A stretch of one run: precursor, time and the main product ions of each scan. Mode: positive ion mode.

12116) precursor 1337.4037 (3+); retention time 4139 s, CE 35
1610.4073:100 1190.9158:54 1238.5891:48 1081.9696:48 1266.7643:47 1246.0167:37 1549.6298:32 1619.2985:32 665.4529:21 1217.0911:15

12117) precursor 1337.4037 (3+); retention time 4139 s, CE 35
1619.6615:100 1610.1439:98 1477.9839:75 1609.4021:73 1175.8452:64 1372.4705:60 1618.7289:46 1578.0762:44 1055.6348:43 1292.8252:38

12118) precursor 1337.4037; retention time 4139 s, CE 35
1068.3304:100 1221.5200:78 1293.4656:71 1183.1278:68 772.9556:63 727.5612:63 1043.4154:52 1272.9766:52 1028.4580:41 874.7217:40

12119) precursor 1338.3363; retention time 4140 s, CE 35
1080.0146:100 1217.3973:67 1269.6774:57 1129.4386:53 1059.4772:50 1243.9619:45 1250.3088:44 1298.6660:43 954.2665:41 1263.3365:38

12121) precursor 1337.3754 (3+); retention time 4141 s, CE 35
1264.7551:100 1619.0033:78 625.9468:68 1318.9169:51 1207.2410:48 860.6816:36 1172.4071:34 1562.6090:19 1261.0718:12 1421.0131:11

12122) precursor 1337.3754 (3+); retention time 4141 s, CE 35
1619.5388:100 1123.1296:24 1610.7114:20 1143.7120:19 1567.1232:17 1477.8889:15 1216.8140:15 737.4651:14 1609.7827:13 1155.5483:10

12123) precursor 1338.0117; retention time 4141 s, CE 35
1167.6233:100 1073.8093:67 385.3799:66 1299.2231:35 626.0334:33 773.3821:32 1075.7745:29 1123.4929:26 962.8306:25 1082.3131:24

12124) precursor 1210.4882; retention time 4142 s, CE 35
1103.1167:100 1191.6895:82 1054.4387:68 685.6512:66 1121.8892:53 993.9946:52 733.6837:48 1202.0405:45 821.4349:39 958.3335:38

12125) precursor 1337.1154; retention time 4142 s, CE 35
1278.7935:100 1207.5142:76 829.2656:23

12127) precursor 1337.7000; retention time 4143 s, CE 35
935.1556:100 1184.4067:71 1056.7285:58 914.5714:54 1043.9062:51 626.1992:42 1175.6460:42 520.5189:42 1222.5681:41 1265.8783:33

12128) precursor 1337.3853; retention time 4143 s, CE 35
1217.4271:100 1027.3937:22 779.2976:19 1149.0129:17 746.5045:15 966.7050:10

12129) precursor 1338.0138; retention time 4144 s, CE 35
1211.5081:100 869.9989:82 1074.5881:78 1291.3867:62 590.3407:58 1220.5459:51 609.3910:45 1188.5042:44 773.0478:43 781.4261:43

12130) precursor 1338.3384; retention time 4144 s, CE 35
1169.5072:100 1268.3994:76 1128.8992:60 774.1797:58 1073.4427:54 1326.8660:43 1210.4491:42 1051.2560:39 608.2711:38 1269.6870:34

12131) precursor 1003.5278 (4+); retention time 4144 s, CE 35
1082.2157:100 1167.1772:88 1081.3400:57 914.5151:55 985.7153:45 1128.9735:43 1217.3916:33 1079.9976:31 1131.8452:31 974.2644:30

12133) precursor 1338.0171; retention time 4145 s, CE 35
1073.9785:100 1317.1344:75 1277.4988:73 1132.8125:68 1123.5089:56 626.2755:51 1081.9723:48 1083.0056:48 1124.2744:43 1075.6833:42

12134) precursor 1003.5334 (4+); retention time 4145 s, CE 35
1167.0608:100 1082.0884:97 1079.8539:65 1131.8121:61 1216.5631:50 1128.8926:47 1130.8561:38 985.1748:37 1371.3391:37 1215.7635:37

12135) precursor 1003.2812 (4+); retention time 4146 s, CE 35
1081.4973:100 984.6653:69 1215.7388:60 840.7831:58 923.6862:45 690.1451:41 1130.7527:41 1166.6409:36 814.9496:34 758.5005:34

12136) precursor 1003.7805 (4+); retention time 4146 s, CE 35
1167.4774:100 1216.8240:41 1082.5026:29 1080.0853:27 985.2231:24 1131.7811:22 914.8674:18 1132.8248:18 841.5275:13 1083.3146:13

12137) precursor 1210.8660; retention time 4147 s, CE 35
1038.5575:100 886.2788:68 941.0280:54 1184.6050:42 688.0720:35 850.7690:34 990.7272:27 933.0735:25 811.6417:24 1192.4700:24

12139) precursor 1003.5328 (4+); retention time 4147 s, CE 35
1082.3234:100 1167.2632:76 914.9261:48 1216.2620:46 985.3813:43 1079.7910:43 1216.9237:36 1186.8951:35 773.2253:32 1080.9556:25

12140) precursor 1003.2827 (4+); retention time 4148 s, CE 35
984.3813:100 1166.2090:88 1215.7560:82 840.4933:74 1078.7963:66 987.1746:58 959.8450:55 1079.8810:50 734.1791:46 690.4714:44

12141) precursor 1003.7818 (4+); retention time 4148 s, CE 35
1167.4044:100 1131.8591:62 1082.4026:50 1217.3557:36 915.1287:27 1080.2731:25 1216.6179:23 1083.2900:22 985.5710:22 1132.7126:21

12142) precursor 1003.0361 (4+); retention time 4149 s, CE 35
984.6311:100 840.0354:47 840.6620:45 1083.9189:35 966.7715:25 914.1417:25 1123.2263:20 1215.8341:20 917.4469:18 490.1674:18

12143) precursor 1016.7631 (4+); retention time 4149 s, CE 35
1082.4525:100 1371.5546:75 951.3445:65 1217.1921:57 1131.8369:56 1000.5811:47 1216.5759:39 950.3291:38 816.4385:34 982.7687:33

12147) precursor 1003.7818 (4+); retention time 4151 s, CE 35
1216.8350:100 1167.5065:96 1128.9016:78 1082.0100:66 1216.1801:65 1131.9178:53 1082.7397:50 1080.0771:41 1079.4386:35 914.8949:34

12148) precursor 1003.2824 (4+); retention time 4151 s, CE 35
840.5684:100 985.4458:34 806.8246:28 984.2637:27 1421.2726:26 968.9836:25 1166.7854:25 1035.4994:25 903.5558:24 1214.8976:22

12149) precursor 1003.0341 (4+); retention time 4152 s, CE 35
840.3549:100 1166.7037:77 1167.5312:71 984.3945:69 1079.1160:65 1081.8386:63 790.7748:59 1186.9319:54 985.3386:53 1169.4463:51

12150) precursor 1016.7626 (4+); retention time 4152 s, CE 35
1081.9958:100 1216.9053:97 1371.6207:90 1082.9167:69 951.0925:67 1132.3721:60 1131.5657:52 1000.5416:51 901.4661:50 1398.6937:47

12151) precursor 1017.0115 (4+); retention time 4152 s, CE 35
1216.6716:100 1081.9899:98 1082.7534:96 951.2253:89 1217.5286:84 1132.0437:83 816.3579:57 987.1956:56 1371.4498:55 915.0001:49

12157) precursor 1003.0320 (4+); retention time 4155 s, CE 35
1081.5663:100 1130.7399:78 840.4498:77 987.4331:70 966.5133:69 984.5149:52 985.7328:49 1080.0632:44 1128.4124:42 693.5858:41

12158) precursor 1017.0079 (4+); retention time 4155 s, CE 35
1131.9370:100 1082.9160:90 1082.1143:85 1000.5441:72 1216.5767:71 951.3287:67 1217.1785:59 987.5048:48 1217.8857:45 860.5581:44

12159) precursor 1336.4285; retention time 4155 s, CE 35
1172.9276:100 1318.9109:53 1219.3494:25

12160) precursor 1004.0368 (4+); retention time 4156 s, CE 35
1167.6256:100 1080.2478:65 1082.7178:53 1216.6001:52 1217.4097:42 915.2472:42 1082.0619:40 1132.0223:38 1129.2404:36 1371.7902:29

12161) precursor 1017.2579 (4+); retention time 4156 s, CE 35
1131.8169:100 1082.3970:99 987.4111:61 1217.2424:52 1372.2782:49 1371.2665:49 1216.6406:47 901.5690:44 1132.8922:40 915.0632:39

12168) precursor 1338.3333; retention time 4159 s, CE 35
1080.0933:100 1128.9896:53 1268.6067:53 1188.9187:47 626.1626:47 1074.1707:36 1169.6810:30 1250.8213:30 1038.1230:30 607.5864:28

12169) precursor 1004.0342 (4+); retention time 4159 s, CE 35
1167.5442:100 1082.8474:91 1132.3678:55 1216.8040:54 1080.1753:51 1082.1819:43 1129.2664:42 914.8754:32 1168.2928:26 1371.5980:22

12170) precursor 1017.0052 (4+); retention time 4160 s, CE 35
951.2220:100 1131.8917:94 1371.7612:87 1082.8063:74 1082.0205:72 914.8829:65 1216.7277:65 1217.3333:63 901.0305:49 1000.0850:49

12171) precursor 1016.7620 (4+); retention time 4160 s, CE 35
1371.6879:100 1082.5793:75 1216.6494:73 1131.7521:68 951.3176:46 1217.4858:40 987.4631:39 1081.6101:33 816.2537:33 1000.4558:31

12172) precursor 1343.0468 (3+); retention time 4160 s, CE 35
1019.7460:100 1321.4749:70 1594.0547:57 1428.4652:52 1425.5112:48 1379.4115:41 1134.0209:40 1610.7286:38 1485.6232:35 1325.0342:32

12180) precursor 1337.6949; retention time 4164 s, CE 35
1216.9496:100 1123.2032:100 1079.7644:94 1128.9308:85 511.4394:55 875.2710:45 1073.3000:43 1250.1820:41 1222.1287:40 924.8633:38

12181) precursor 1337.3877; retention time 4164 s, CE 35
1292.2739:100 939.8297:76 890.3877:76 747.8915:69 1240.8997:65 1217.4794:58 1116.8835:50 606.5134:45 1250.2014:35 764.6772:34

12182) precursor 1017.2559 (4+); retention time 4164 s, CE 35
1082.5278:100 1217.5308:82 1131.7260:67 1372.0934:48 1216.6014:47 999.9861:45 1132.4341:45 951.2789:43 901.6093:40 1371.3485:39

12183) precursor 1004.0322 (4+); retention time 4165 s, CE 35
1167.4436:100 1082.4972:84 1216.5103:66 1131.8016:46 1080.2383:44 1129.1166:42 1217.2197:38 1371.7042:34 914.9290:34 1081.6353:23

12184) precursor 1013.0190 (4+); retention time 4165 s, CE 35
968.0273:100 983.4254:95 1202.8405:94 984.0713:93 979.4807:78 1339.5309:74 1101.4856:45 1529.1292:44 1167.0154:37 974.8715:37

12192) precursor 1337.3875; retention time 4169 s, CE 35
1319.5571:100 1008.7209:83 1075.5648:59 1318.5995:43 1073.7251:39 1132.2358:32 909.1941:31 1007.2480:29 492.9909:24

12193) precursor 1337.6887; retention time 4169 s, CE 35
1129.6530:100 429.3759:85 371.3112:48 1319.6753:44 979.6619:29 1311.1543:28 572.5755:26 1155.8125:24 608.5326:22 1292.6853:22

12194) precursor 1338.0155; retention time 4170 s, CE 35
1074.4904:100 1009.8384:91 1266.4678:90 1214.9607:53 1080.6879:46 1079.9272:45 842.3742:41 1057.5314:38 952.3802:36 1180.3035:34

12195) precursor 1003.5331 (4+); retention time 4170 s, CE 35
1166.7596:100 1082.4497:65 1216.0875:64 914.8195:45 988.6157:43 1079.9077:40 1167.4479:39 865.4922:33 1132.3807:33 841.5272:33

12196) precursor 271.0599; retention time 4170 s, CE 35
153.0117:100 253.2436:58 229.1272:33 243.1031:21 145.0649:20 225.2372:18 211.1994:18 203.0645:17 187.0090:17 229.8983:13

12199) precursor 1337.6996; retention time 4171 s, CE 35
1123.3169:100 1129.0737:94 1323.3240:67 1281.1642:46 1266.1182:37 1216.9290:37 1251.4490:33 1328.7693:28 952.6156:26 1051.8138:23

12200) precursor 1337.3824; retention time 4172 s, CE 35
1297.2031:100 1096.9600:67 1294.9651:67 1216.2118:57 1292.6975:39 1242.0144:21 1266.6555:18

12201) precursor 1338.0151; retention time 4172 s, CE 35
1129.3958:100 626.5216:63 1038.3445:63 1314.0173:52 773.4379:46 1168.9700:46 1128.6270:39 506.4034:33 1082.1926:32 1170.7377:28

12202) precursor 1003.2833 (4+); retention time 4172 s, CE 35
1216.1191:100 1081.4351:97 840.4261:77 914.6392:59 984.4250:53 1166.8186:53 1082.1005:41 1371.0896:32 1131.6018:31 693.4971:29

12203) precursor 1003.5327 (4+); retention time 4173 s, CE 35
1081.4893:100 1131.6364:82 1082.4198:62 840.4323:50 1166.7618:46 923.8569:45 984.7357:45 1215.9583:43 693.4528:39 985.5474:36

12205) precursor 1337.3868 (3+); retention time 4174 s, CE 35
1477.9386:100 1611.1097:65 1619.3618:59 1620.1283:53 1319.7888:39 1315.0985:31 1421.7040:30 1371.9875:28 1477.0452:27 1420.8895:26

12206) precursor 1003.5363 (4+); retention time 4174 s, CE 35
1166.9158:100 1216.9109:87 1215.9490:75 1082.2628:64 1079.5359:56 1167.7499:42 1371.3312:36 1081.4100:33 865.4719:33 1132.1771:30

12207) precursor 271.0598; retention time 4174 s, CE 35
253.1979:100 152.9783:74 203.0514:37 225.0685:35 229.0197:32 144.9641:25 243.1930:23 187.1198:18 215.1981:16 156.8628:16

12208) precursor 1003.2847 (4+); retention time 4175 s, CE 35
1216.1062:100 840.5873:70 1082.3108:61 1167.0000:57 1128.4539:47 1081.4014:40 1166.2948:37 968.9839:35 984.5330:32 1079.4839:27

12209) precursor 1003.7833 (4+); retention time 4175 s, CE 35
1167.1218:100 1216.8380:51 1079.8997:51 1082.5474:47 1128.9167:36 914.7250:30 1215.7742:27 1371.5824:25 1188.1387:25 773.2461:24

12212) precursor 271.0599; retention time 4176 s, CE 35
153.0052:100 252.9495:73 229.0625:24 203.0532:17 225.1219:17 186.9266:14 118.9508:13 211.1100:11 145.1172:11 121.0335:10

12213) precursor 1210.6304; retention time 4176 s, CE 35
918.2963:100 1036.9552:78 1192.2756:61 1193.3411:60 706.2883:48 624.0049:46 1087.0684:41 1009.7493:37 861.5140:37 903.4515:32

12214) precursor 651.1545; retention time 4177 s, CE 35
271.0703:100 519.1412:64 433.1683:7 619.4651:6 475.2862:4 565.1014:3 403.1967:3 632.5869:3

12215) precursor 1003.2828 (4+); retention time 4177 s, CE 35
1166.9067:100 840.6073:66 984.9097:58 1082.3625:52 1215.7310:51 918.7197:43 860.3411:42 855.5377:37 1131.6772:36 915.2686:35

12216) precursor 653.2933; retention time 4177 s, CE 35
272.0974:100 271.1085:91 520.1668:67 521.1456:35 620.3547:28 634.4739:22 519.2530:22 441.3687:20 635.4659:18 273.1635:16

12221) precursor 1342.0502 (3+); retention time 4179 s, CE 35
1371.3167:100 1324.4109:72 1210.8545:43 1215.8000:41 1216.7156:37 1741.6093:36 1617.4686:33 1610.8115:32 622.4496:24 1477.8347:24

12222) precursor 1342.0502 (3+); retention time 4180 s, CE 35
1619.7612:100 1167.1597:53 1324.1465:40 1674.3706:40 1561.5443:39 1619.0848:38 1312.9913:35 1131.4681:33 1623.1876:26 1132.8933:24

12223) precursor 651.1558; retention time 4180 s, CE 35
271.0737:100 519.1282:63 619.3453:9 565.0676:6 433.1256:5 632.5026:4 475.1495:3 633.3651:3 403.1694:3

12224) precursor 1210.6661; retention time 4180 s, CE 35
1192.6865:100 1017.8453:74 1191.8561:50 1194.1245:43 759.8596:42 1143.0715:32 919.1390:26 1195.6803:20 982.7151:20 488.3536:19

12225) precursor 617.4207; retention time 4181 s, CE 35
525.4694:100 599.4719:34 221.1238:9 581.4748:9 598.7785:6 511.3603:4 507.4880:4 225.1604:3 197.1163:3 459.4238:3

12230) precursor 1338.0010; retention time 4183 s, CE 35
1083.2930:100 947.0226:75 1152.8757:74 1184.8337:67 761.3983:67 430.3414:66 626.5536:57 1013.4084:45 1136.4479:40 1137.4213:38

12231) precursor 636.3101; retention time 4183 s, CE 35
507.4350:100 361.2913:96 315.1907:45 506.7759:40 561.4276:33 425.3745:29 404.3162:28 297.1045:20 387.4393:19 490.2866:19

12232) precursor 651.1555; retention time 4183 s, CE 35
271.0806:100 519.1454:61 433.0776:7 565.1400:5 619.3481:3 632.3450:3 475.0739:3 403.2321:2 633.2832:2

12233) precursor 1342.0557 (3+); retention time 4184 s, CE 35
845.5259:100 1177.8096:88 787.1227:59 1315.6853:45 1323.9534:34 1052.3113:28 843.4066:22 1422.1366:22 1244.9617:22 1189.3647:20

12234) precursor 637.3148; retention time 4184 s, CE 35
425.2540:100 507.2329:94 361.1921:67 453.2490:58 315.1589:26 508.2497:20 404.1505:16 362.3109:15 490.3356:15 561.3492:12

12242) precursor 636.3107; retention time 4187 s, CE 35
507.2766:100 361.3169:70 315.1477:24 404.1301:23 561.3332:16 387.2468:16 425.2639:15 360.6853:15 490.3822:14 211.0193:13

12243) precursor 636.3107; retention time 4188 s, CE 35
425.2899:100 507.2994:87 361.1918:76 453.3074:61 404.2831:23 315.2447:22 508.2738:19 362.2979:14 387.3354:14 490.2845:12

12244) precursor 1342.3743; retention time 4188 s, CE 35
1176.8888:100 518.5167:60 769.3422:55 1309.4465:52 1246.3113:49 1128.6538:48 395.4580:48 787.2734:47 1320.1941:33 780.4053:11

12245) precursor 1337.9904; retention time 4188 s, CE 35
891.3114:100 1005.5900:92 1319.5385:79 1301.0847:78 748.4623:51 1265.1450:40 428.9564:36 430.8188:33 631.0199:20

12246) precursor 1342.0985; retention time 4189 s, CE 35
1257.3718:100 1286.3732:92 886.1980:63 1321.0332:61 1033.9921:33 815.4728:24 637.8324:23 851.8379:19 849.5154:19 405.2847:14

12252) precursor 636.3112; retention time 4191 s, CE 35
507.4337:100 361.1475:96 315.1570:31 404.2711:30 506.7297:21 425.3574:20 387.3882:18 561.3608:17 490.4007:17 618.4146:13

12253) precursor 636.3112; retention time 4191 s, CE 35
425.2847:100 507.3051:78 361.2011:51 453.2994:45 315.1679:19 508.2957:17 404.2458:16 362.2819:12 490.2916:11 387.2399:10

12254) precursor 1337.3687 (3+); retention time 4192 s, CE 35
1768.7870:100 982.1532:97 1174.5149:71 1745.2194:54 1301.0376:53 1281.1832:37 1148.6992:22 1207.7361:16 1244.1063:13 578.5759:13

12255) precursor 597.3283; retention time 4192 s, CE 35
579.4400:100 553.4131:48 578.6932:42 588.1179:28 432.3597:22 565.4735:19 523.4088:19 455.7189:17 537.2517:17 561.2604:15

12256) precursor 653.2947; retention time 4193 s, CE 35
272.0879:100 271.1325:89 520.2558:54 521.1581:36 273.0879:34 634.7725:30 519.4127:29 441.2745:21 518.6514:14 635.7029:10

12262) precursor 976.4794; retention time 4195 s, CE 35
814.5439:100 685.4097:38 667.5749:31 847.4164:16 813.7949:16 796.4665:8 739.3362:6 666.8491:4 753.3327:3 901.6177:3

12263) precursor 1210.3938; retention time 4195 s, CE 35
1078.0674:100 1067.7286:74 1191.8636:48 428.1020:32 1165.8119:32 1176.9833:31 1077.0415:23 807.9035:23 1131.6877:20 901.5923:18

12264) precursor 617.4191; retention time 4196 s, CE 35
525.4793:100 599.4409:46 221.0639:10 581.4335:6 511.3262:5 390.9138:4 209.2391:4 563.3885:4 507.5916:3 224.8874:3

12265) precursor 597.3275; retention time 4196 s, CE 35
579.4238:100 553.4825:67 432.2891:50 523.2805:35 588.1931:25 435.3604:24 508.9942:23 551.0007:23 578.3719:22 465.1173:22

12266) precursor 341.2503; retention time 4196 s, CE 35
323.2651:100 247.2816:6 135.1194:5 305.2964:3 109.0935:3 121.1220:2 271.1856:2 149.0822:2 161.0475:2 245.2020:2

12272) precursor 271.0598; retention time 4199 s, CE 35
152.9932:100 253.1884:98 229.0294:32 159.0922:30 225.0865:29 203.1685:19 243.1330:17 118.9922:15 121.0486:14 145.0555:11

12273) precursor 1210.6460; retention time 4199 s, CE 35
1183.9165:100 1052.4227:58 1173.2329:56 1146.6033:53 894.5208:46 845.6508:29 777.5621:28 722.6398:27 754.5621:25 638.2760:23

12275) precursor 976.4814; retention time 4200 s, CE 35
814.5994:100 667.6282:34 685.4437:32 813.8931:19 847.4125:11 796.5179:8 739.5522:6 829.4503:6 666.9378:5 901.7050:4

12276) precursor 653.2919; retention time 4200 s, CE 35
271.1026:100 521.1733:70 272.1318:67 635.4077:52 520.1345:48 273.1981:43 441.1948:22 634.2881:22 519.2477:18 593.3535:8

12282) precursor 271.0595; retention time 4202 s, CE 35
153.0529:100 253.2054:82 229.1279:36 203.0138:21 225.1105:17 144.9870:14 243.2009:13 118.9790:11 230.0691:11 159.0471:9

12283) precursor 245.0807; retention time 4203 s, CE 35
188.9494:100 207.0762:5

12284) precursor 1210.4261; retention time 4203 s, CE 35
1131.2823:100 1193.6135:80 1156.7965:57 838.9186:24 440.0740:20 1174.5271:16

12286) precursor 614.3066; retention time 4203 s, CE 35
595.5250:100 596.4532:33 450.1890:24 585.5508:16 367.3959:16 533.1142:14 552.1743:13 530.4664:13 597.3492:12 472.6849:12

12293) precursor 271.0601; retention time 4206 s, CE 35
152.9371:100 252.7247:43 229.0798:41 225.1492:36 203.0262:32 144.9943:28 243.2137:23 211.1089:18 121.0818:14 157.1899:11

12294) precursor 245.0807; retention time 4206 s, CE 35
188.9868:100 206.9743:5

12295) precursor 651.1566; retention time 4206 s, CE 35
271.1443:100 519.1649:65 432.9811:6 565.1210:5 475.2248:4 521.2180:3 403.1306:3

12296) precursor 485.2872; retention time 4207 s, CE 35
466.6811:100 467.4052:91 449.1580:60 299.1378:46 439.2047:40 367.3544:40 383.3997:37 239.0558:32 353.3141:31 313.3298:28

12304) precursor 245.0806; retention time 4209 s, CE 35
188.9577:100 207.0440:4

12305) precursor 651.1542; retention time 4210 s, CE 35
271.0930:100 519.1835:64 433.1498:6 565.2603:6 475.2231:3 521.3337:3 633.4593:3

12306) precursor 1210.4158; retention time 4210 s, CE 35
757.3558:100 1193.3840:100 1191.6523:98 853.8649:93 1052.6348:89 860.3306:73 1111.3394:61 1148.4720:60 730.6219:31 658.4132:27

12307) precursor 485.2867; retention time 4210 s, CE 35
467.3955:100 313.3183:31 466.7159:26 351.2991:18 463.8306:17 277.0846:15 323.1211:14 299.0924:14 449.2718:13 397.1836:12

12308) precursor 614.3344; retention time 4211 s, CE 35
595.6474:100 596.5937:46 604.6934:18 581.8925:17 577.5324:17 534.5150:17 531.0025:15 519.3005:15 369.2839:15 533.4415:12

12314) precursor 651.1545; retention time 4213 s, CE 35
271.1292:100 519.1457:60 565.1699:6 433.1947:6 475.2035:4 632.2888:3 403.2056:2 521.4258:2 633.3230:2

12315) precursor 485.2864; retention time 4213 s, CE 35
466.9724:100 299.0784:48 313.3109:41 475.8126:32 443.9769:29 467.8632:28 457.1487:24 440.2936:23 449.2016:23 439.3681:23

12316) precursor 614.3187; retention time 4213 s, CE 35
596.3494:100 595.6177:83 450.0292:82 407.0299:43 570.2117:43 377.0605:38 541.3057:35 369.4515:34 568.3841:30 460.1676:29

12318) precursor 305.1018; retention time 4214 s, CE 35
202.9997:100

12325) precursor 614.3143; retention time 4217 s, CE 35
595.4359:100 596.4202:63 455.3866:33 528.1093:23 513.3864:23 567.5268:20 541.0460:19 556.4374:19 289.2465:18 568.4390:18

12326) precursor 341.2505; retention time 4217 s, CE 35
323.2424:100 247.2933:6 299.2748:3 148.9899:3 121.0944:3 135.1463:3 161.0201:3 305.3406:3 217.1670:3

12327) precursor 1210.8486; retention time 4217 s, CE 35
904.5117:100 1127.6853:92 912.2703:83 1168.5532:74 1192.2566:57 651.2294:48 514.4332:43 1174.8374:41 1048.6851:40 1124.9778:40

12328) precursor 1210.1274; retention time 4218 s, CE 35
789.3026:100 1188.5166:86 1173.7081:66 1191.6001:61 940.6180:53 777.4775:48 1074.3611:47 1089.7151:41 885.7107:36 1184.4502:35

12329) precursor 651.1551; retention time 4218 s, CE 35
271.1015:100 519.1632:62 272.0753:15 520.1412:14 433.0984:6 565.1364:6 633.1911:5 475.2358:4 634.1644:3 566.1461:2

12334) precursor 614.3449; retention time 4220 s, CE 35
596.3787:100 595.3671:50 604.8854:33 570.2797:29 567.3656:28 597.2551:27 532.6952:20 568.4379:19 458.3680:18 571.5915:17

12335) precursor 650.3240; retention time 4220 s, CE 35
521.2703:100 375.1719:83 575.4839:17 418.2610:17 329.1287:16 632.3935:15 631.5453:14 341.4167:11 401.2028:11 225.0981:10

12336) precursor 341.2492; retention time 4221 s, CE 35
323.2595:100 247.1880:6 135.1162:4 305.2919:3 121.0169:3 161.1037:3 109.1186:2

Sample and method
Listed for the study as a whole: Petroselinum crispum, blank sample
Acquired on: LTQ-FT (Thermo Fisher Scientific)
Sample: tissue: shoot; treatment: cultivation shelf grown, 34S labeled; organism: Petroselinum crispum; cultivar: Paramount
Data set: LC-MS analysis of parsley
